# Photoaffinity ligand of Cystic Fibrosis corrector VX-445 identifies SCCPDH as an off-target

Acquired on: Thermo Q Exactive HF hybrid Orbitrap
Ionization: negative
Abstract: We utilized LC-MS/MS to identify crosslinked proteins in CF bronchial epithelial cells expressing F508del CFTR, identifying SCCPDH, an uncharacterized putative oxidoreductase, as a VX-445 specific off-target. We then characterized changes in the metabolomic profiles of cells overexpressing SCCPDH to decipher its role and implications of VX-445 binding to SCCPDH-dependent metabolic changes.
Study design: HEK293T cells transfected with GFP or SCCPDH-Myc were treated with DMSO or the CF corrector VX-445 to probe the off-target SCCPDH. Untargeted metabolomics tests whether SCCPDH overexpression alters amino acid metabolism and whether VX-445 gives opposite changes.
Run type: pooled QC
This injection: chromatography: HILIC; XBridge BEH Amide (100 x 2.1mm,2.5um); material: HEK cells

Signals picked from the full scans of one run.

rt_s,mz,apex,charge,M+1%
1001,91.030,3.9e4,-,-
1002,134.047,6.1e4,-,-
1002,106.041,5.6e4,-,-
1002,91.030,3.2e4,-,-
1003,91.030,3.1e4,-,-
1003,109.040,5.1e4,-,-
1003,134.046,6.0e4,-,-
1003,107.025,5.6e4,-,-
1003,78.959,9.5e4,-,-
1004,106.041,8.5e4,-,-
1004,89.024,1.6e5,-,-
1004,134.047,6.2e4,-,-
1005,89.024,1.5e5,-,-
1005,91.030,2.9e4,-,-
1006,107.025,5.5e4,-,-
1006,132.867,1.8e5,-,-
1006,109.040,4.6e4,-,-
1006,121.040,3.9e4,-,-
1007,89.024,1.6e5,-,-
1007,134.046,6.2e4,-,-
1007,104.025,4.8e4,-,-
1007,95.025,3.7e4,-,-
1007,89.024,1.6e5,-,-
1008,121.040,3.3e4,-,-
1008,106.041,7.3e4,-,-
1009,91.030,3.0e4,-,-
1009,89.024,1.6e5,-,-
1009,132.867,1.9e5,-,-
1009,107.025,6.5e4,-,-
1009,90.010,6.2e4,-,-
1009,78.959,9.8e4,-,-
1010,106.041,6.3e4,-,-
1010,91.030,3.4e4,-,-
1010,109.040,5.0e4,-,-
1011,89.024,1.5e5,-,-
1012,91.030,3.3e4,-,-
1012,106.041,6.6e4,-,-
1012,152.978,2.4e4,-,-
1012,89.024,1.5e5,-,-
1012,134.046,5.9e4,-,-
1013,95.025,3.7e4,-,-
1014,106.041,8.5e4,-,-
1015,121.040,3.7e4,-,-
1015,90.010,5.9e4,-,-
1015,91.030,3.2e4,-,-
1015,132.867,1.8e5,-,-
1016,91.030,3.2e4,-,-
1016,89.024,1.5e5,-,-
1016,134.047,6.5e4,-,-
1018,121.040,3.5e4,-,-
1018,132.867,1.9e5,-,-
1018,89.024,1.6e5,-,-
1018,90.010,5.7e4,-,-
1019,106.041,7.5e4,-,-
1019,134.046,5.9e4,-,-
1020,90.010,5.8e4,-,-
1020,104.025,4.9e4,-,-
1020,91.030,3.2e4,-,-
1020,89.024,1.5e5,-,-
1020,134.046,6.1e4,-,-
1020,104.025,4.6e4,-,-
1020,95.025,3.7e4,-,-
1021,107.025,5.6e4,-,-
1021,91.030,3.5e4,-,-
1023,134.047,6.1e4,-,-
1023,90.010,6.1e4,-,-
1023,146.961,2.4e4,-,-
1025,78.959,8.6e4,-,-
1025,106.041,8.9e4,-,-
1025,121.040,3.8e4,-,-
1025,90.010,5.8e4,-,-
1025,91.030,3.0e4,-,-
1025,89.024,1.7e5,-,-
1025,107.025,5.2e4,1,9
1026,134.047,7.1e4,-,-
1028,78.959,9.2e4,-,-
1028,89.024,1.5e5,-,-
1028,109.040,1.3e5,-,-
1028,107.025,9.3e4,-,-
1028,90.010,8.5e4,-,-
1028,88.988,7.5e4,-,-
1028,95.025,6.3e4,-,-
1028,122.035,6.1e4,-,-
1028,92.026,6.0e4,-,-
1028,104.025,5.8e4,1,10
1028,136.051,5.6e4,-,-
1028,91.030,4.6e4,-,-
1028,121.040,4.3e4,-,-
1028,84.009,4.2e4,-,-
1028,130.040,3.7e4,-,-
1028,93.009,3.7e4,-,-
1028,98.025,3.3e4,-,-
1028,148.051,3.3e4,-,-
1028,82.030,3.2e4,-,-
1028,125.035,3.0e4,-,-
1028,134.035,2.9e4,-,-
1028,72.993,2.8e4,-,-
1028,145.051,2.8e4,-,-
1028,107.036,2.6e4,-,-
1028,131.036,2.6e4,-,-
1028,75.009,2.5e4,-,-
1028,108.020,2.4e4,-,-
1028,164.046,2.4e4,-,-
1028,120.056,2.4e4,-,-
1030,89.024,1.5e5,-,-
1031,78.959,9.2e4,-,-
1031,134.047,6.8e4,-,-
1031,91.030,3.5e4,-,-
1031,132.867,2.0e5,-,-
1031,89.024,1.5e5,-,-
1031,136.862,6.0e4,-,-
1031,90.010,5.9e4,-,-
1032,95.025,3.8e4,-,-
1033,89.024,1.6e5,-,-
1033,178.977,3.2e4,-,-
1033,116.928,2.5e4,-,-
1033,78.959,9.7e4,-,-
1033,109.040,4.8e4,-,-
1033,132.867,1.9e5,-,-
1033,95.025,3.9e4,-,-
1033,91.030,3.3e4,-,-
1035,91.030,3.6e4,-,-
1035,134.046,5.5e4,1,8
1035,132.867,1.9e5,-,-
1035,94.005,2.9e4,-,-
1036,121.040,3.7e4,-,-
1036,78.959,9.1e4,-,-
1037,134.864,1.5e5,-,-
1037,104.025,4.6e4,-,-
1037,91.030,3.2e4,-,-
1038,95.025,4.2e4,-,-
1038,132.867,1.9e5,-,-
1038,106.041,1.0e5,1,5
1038,134.047,5.9e4,1,7
1038,107.025,5.8e4,-,-
1038,91.030,3.2e4,-,-
1039,78.959,9.1e4,-,-
1040,132.867,1.8e5,-,-
1040,134.046,5.5e4,-,-
1040,106.041,5.9e4,-,-
1040,91.030,3.3e4,-,-
1040,134.046,5.9e4,-,-
1040,90.010,6.1e4,-,-
1041,109.040,4.9e4,-,-
1041,91.030,3.3e4,-,-
1041,104.025,4.6e4,-,-
1041,106.041,7.9e4,-,-
1042,107.025,6.4e4,-,-
1042,134.046,6.1e4,-,-
1042,121.040,3.9e4,-,-
1042,91.030,3.2e4,-,-
1042,89.024,1.5e5,-,-
1042,134.046,6.1e4,-,-
1044,134.046,5.9e4,-,-
1045,104.025,4.9e4,-,-
1045,95.025,4.1e4,-,-
1045,91.030,3.5e4,-,-
1045,132.867,1.9e5,-,-
1045,90.010,6.2e4,-,-
1046,78.959,8.8e4,-,-
1047,104.025,4.8e4,-,-
1048,132.867,1.9e5,-,-
1048,89.024,1.5e5,-,-
1048,90.010,6.1e4,-,-
1048,134.046,6.1e4,-,-
1048,109.040,5.0e4,-,-
1048,91.030,3.1e4,-,-
1049,89.024,1.5e5,-,-
1049,106.040,8.9e4,-,-
1049,78.959,8.1e4,-,-
1049,91.030,3.1e4,-,-
1050,91.030,3.4e4,-,-
1050,132.867,1.9e5,-,-
1050,134.046,6.8e4,-,-
1050,104.025,4.7e4,-,-
1052,91.030,3.0e4,-,-
1052,78.959,8.9e4,-,-
1053,109.040,4.2e4,-,-
1053,78.959,8.4e4,-,-
1054,89.024,1.5e5,-,-
1054,104.025,4.5e4,-,-
1054,91.030,3.3e4,-,-
1055,132.867,1.8e5,-,-
1055,134.046,6.2e4,-,-
1055,91.030,3.3e4,-,-
1055,89.024,1.5e5,-,-
1057,109.040,4.5e4,-,-
1057,89.024,1.6e5,-,-
1057,90.010,5.8e4,-,-
1057,134.046,5.7e4,1,7
1057,95.025,4.0e4,-,-
1058,89.024,1.5e5,-,-
1058,134.046,5.8e4,-,-
1058,91.030,3.0e4,-,-
1058,104.025,4.8e4,-,-
1059,78.959,9.2e4,-,-
1059,106.041,7.2e4,-,-
1059,90.010,5.8e4,-,-
1059,91.030,3.0e4,-,-
1059,132.867,1.9e5,-,-
1059,89.024,1.5e5,-,-
1059,134.046,6.1e4,-,-
1060,89.024,1.5e5,-,-
1060,91.030,3.1e4,-,-
1060,107.025,5.7e4,-,-
1060,121.040,3.8e4,-,-
1061,106.041,7.1e4,-,-
1062,132.867,1.9e5,-,-
1062,109.040,4.6e4,-,-
1062,89.024,1.5e5,-,-
1062,107.025,6.0e4,-,-
1063,134.046,6.1e4,1,7
1063,132.867,1.8e5,-,-
1063,91.030,3.3e4,-,-
1064,107.025,5.8e4,-,-
1065,91.030,3.0e4,-,-
1065,134.046,5.9e4,-,-
1066,91.030,3.1e4,-,-
1066,107.025,5.9e4,-,-
1066,109.040,4.5e4,-,-
1066,134.046,6.1e4,-,-
1066,95.025,4.0e4,-,-
1068,107.025,5.6e4,-,-
1068,109.040,4.7e4,-,-
1068,91.030,3.2e4,-,-
1069,78.959,8.7e4,-,-
1069,89.024,1.5e5,-,-
1069,134.046,5.6e4,-,-
1069,104.025,4.8e4,-,-
1069,90.010,5.8e4,1,7
1069,116.025,3.7e4,-,-
1069,91.030,3.4e4,-,-
1072,132.867,1.8e5,-,-
1072,89.024,1.5e5,-,-
1072,134.046,5.9e4,-,-
1072,109.040,4.3e4,-,-
1072,95.025,4.2e4,-,-
1072,107.025,6.2e4,-,-
1073,91.030,3.2e4,-,-
1074,89.024,1.5e5,-,-
1075,106.041,9.9e4,-,-
1076,106.041,8.1e4,-,-
1076,109.040,4.9e4,-,-
1077,89.024,1.5e5,-,-
1077,132.867,1.8e5,-,-
1077,78.959,9.0e4,-,-
1077,134.046,6.5e4,-,-
1077,91.030,3.2e4,-,-
1078,104.025,4.7e4,-,-
1078,132.867,1.7e5,-,-
1079,89.024,1.5e5,-,-
1079,106.041,5.8e4,-,-
1079,91.030,3.5e4,-,-
1079,107.025,6.5e4,-,-
1079,90.010,5.8e4,-,-
1080,132.867,1.8e5,-,-
1080,89.024,1.5e5,-,-
1082,134.047,5.6e4,-,-
1082,91.030,2.8e4,-,-
1082,106.041,7.9e4,-,-
1082,95.025,3.9e4,-,-
1082,91.030,3.4e4,-,-
1083,134.046,5.8e4,-,-
1083,106.041,9.5e4,1,5
1083,104.025,5.0e4,-,-
1084,89.024,1.5e5,-,-
1084,90.010,6.0e4,-,-
1084,91.030,3.4e4,-,-
1084,134.046,5.4e4,-,-
1085,95.025,3.6e4,-,-
1086,91.030,3.2e4,-,-
1087,107.025,5.9e4,-,-
1087,106.041,6.1e4,-,-
1087,104.025,4.8e4,-,-
1087,134.047,5.6e4,-,-
1089,90.010,5.8e4,-,-
1089,107.025,5.5e4,-,-
1089,91.030,3.4e4,-,-
1089,89.024,1.5e5,-,-
1091,104.025,4.7e4,-,-
1091,132.867,1.8e5,-,-
1091,89.024,1.5e5,-,-
1091,95.025,3.8e4,-,-
1093,106.041,8.9e4,-,-
1093,104.025,4.4e4,-,-
1094,91.030,3.2e4,-,-
1094,109.040,5.0e4,-,-
1094,106.041,6.2e4,-,-
1095,134.046,5.8e4,1,6
1095,104.025,4.8e4,-,-
1095,90.010,6.1e4,-,-
1096,107.025,6.0e4,-,-
1096,132.867,1.7e5,-,-
1097,91.030,3.1e4,-,-
1097,104.025,4.7e4,-,-
1098,134.046,5.9e4,-,-
1098,106.041,5.8e4,-,-
1098,104.025,5.0e4,-,-
1098,91.030,3.2e4,-,-
1099,78.959,8.0e4,-,-
1099,89.024,1.5e5,-,-
1100,89.024,1.5e5,-,-
1100,90.010,6.1e4,-,-
1100,132.867,1.9e5,-,-
1102,106.041,7.8e4,-,-
1102,89.024,1.4e5,-,-
1102,91.030,3.2e4,-,-
1103,104.025,4.9e4,-,-
1103,91.030,3.3e4,-,-
1103,89.024,1.6e5,-,-
1104,109.040,4.7e4,-,-
1104,107.025,5.9e4,1,8
1104,134.046,5.9e4,-,-
1104,116.025,2.9e4,-,-
1104,106.040,8.4e4,1,7
1105,90.010,5.8e4,-,-
1106,107.025,5.7e4,-,-
1106,78.959,8.1e4,-,-
1107,132.867,1.8e5,-,-
1107,90.010,5.8e4,-,-
1107,91.030,3.4e4,-,-
1108,89.024,1.5e5,-,-
1108,106.041,5.8e4,1,7
1108,107.025,5.6e4,1,7
1108,121.040,3.8e4,-,-
1108,91.030,3.4e4,-,-
1109,89.024,1.5e5,-,-
1109,104.025,4.6e4,-,-
1109,107.025,5.8e4,-,-
1110,78.959,8.0e4,-,-
1110,134.046,5.7e4,-,-
1110,104.025,5.1e4,-,-
1111,91.030,3.2e4,-,-
1112,121.040,3.7e4,-,-
1112,91.030,3.2e4,-,-
1112,132.867,1.8e5,-,-
1113,89.024,1.4e5,-,-
1113,106.041,6.7e4,-,-
1113,129.975,2.7e4,-,-
1114,121.040,3.7e4,-,-
1114,89.024,1.4e5,-,-
1114,106.041,5.9e4,-,-
1114,107.025,5.7e4,-,-
1115,134.047,5.4e4,-,-
1115,89.024,1.5e5,-,-
1115,104.025,4.5e4,-,-
1116,78.959,8.2e4,-,-
1117,134.047,5.5e4,-,-
1117,89.024,1.5e5,-,-
1117,91.030,3.4e4,-,-
1118,91.030,3.4e4,-,-
1118,90.010,6.0e4,1,7
1119,134.047,5.7e4,-,-
1119,109.040,4.7e4,-,-
1120,132.867,1.8e5,-,-
1120,90.010,6.1e4,-,-
1122,95.025,3.8e4,-,-
1122,91.030,3.3e4,-,-
1123,91.030,3.1e4,-,-
1123,132.867,1.8e5,-,-
1123,89.024,1.5e5,-,-
1123,90.010,5.9e4,-,-
1124,134.047,5.4e4,-,-
1124,89.024,1.3e5,-,-
1125,78.959,8.1e4,-,-
1126,91.030,3.4e4,-,-
1126,89.024,1.4e5,-,-
1127,106.041,6.9e4,-,-
1128,95.025,3.8e4,-,-
1128,89.024,1.5e5,-,-
1128,104.025,5.1e4,-,-
1128,91.030,3.1e4,-,-
1128,134.047,5.7e4,-,-
1129,91.030,3.3e4,-,-
1130,90.010,5.6e4,-,-
1130,107.025,6.0e4,-,-
1130,132.867,1.7e5,-,-
1130,134.047,5.4e4,-,-
1131,89.024,1.5e5,-,-
1131,95.025,4.0e4,-,-
1132,90.010,5.4e4,-,-
1134,91.030,3.5e4,-,-
1135,89.024,1.5e5,-,-
1135,91.030,3.4e4,-,-
1136,104.025,4.8e4,-,-
1137,104.025,4.8e4,-,-
1137,134.047,5.9e4,-,-
1138,90.010,5.9e4,-,-
1138,95.025,3.8e4,-,-
1138,89.024,1.5e5,-,-
1139,78.959,7.9e4,-,-
1139,89.024,1.4e5,-,-
1140,89.024,1.5e5,-,-
1140,121.040,3.9e4,-,-
1140,132.867,1.8e5,-,-
1140,134.046,5.9e4,-,-
1140,78.959,7.4e4,-,-
1140,106.041,6.3e4,-,-
1140,90.010,5.8e4,-,-
1140,91.030,3.5e4,-,-
